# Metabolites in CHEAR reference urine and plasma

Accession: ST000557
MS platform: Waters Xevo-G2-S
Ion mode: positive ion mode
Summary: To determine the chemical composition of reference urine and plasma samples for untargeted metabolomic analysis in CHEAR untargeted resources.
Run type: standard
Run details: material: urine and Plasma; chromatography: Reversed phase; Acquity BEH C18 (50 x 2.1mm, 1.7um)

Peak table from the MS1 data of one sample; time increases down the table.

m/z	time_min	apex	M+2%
266.938	3.99	5.3e2	-
138.984	3.99	3.8e2	-
229.156	3.99	2.7e2	-
185.106	3.99	2.4e2	-
312.869	3.99	2.3e2	-
219.995	3.99	2.3e2	-
420.837	3.99	1.2e2	-
556.307	4.00	5.1e2	-
557.267	4.00	4.4e2	-
179.014	4.00	2.8e2	-
174.949	4.00	2.7e2	-
135.985	4.00	2.4e2	-
201.990	4.00	2.2e2	-
177.956	4.00	2.0e2	-
140.997	4.02	4.2e2	-
388.254	4.02	3.0e2	-
327.979	4.02	1.9e2	-
171.993	4.02	1.6e2	-
237.041	4.04	3.2e2	-
172.951	4.04	2.9e2	-
404.813	4.04	2.8e2	-
432.280	4.04	2.4e2	-
181.985	4.04	2.2e2	-
295.854	4.04	2.2e2	-
353.841	4.04	1.5e2	-
151.039	4.04	1.4e2	-
194.114	4.06	4.4e2	-
392.836	4.06	2.8e2	-
305.153	4.06	2.7e2	-
81.520	4.06	2.6e2	-
96.962	4.06	2.5e2	-
370.840	4.06	2.2e2	-
172.987	4.06	1.9e2	-
306.897	4.08	5.0e2	-
290.011	4.08	4.0e2	-
144.987	4.08	3.7e2	-
305.889	4.08	2.7e2	-
557.253	4.08	2.0e2	-
316.908	4.08	1.0e2	-
322.900	4.09	3.7e2	-
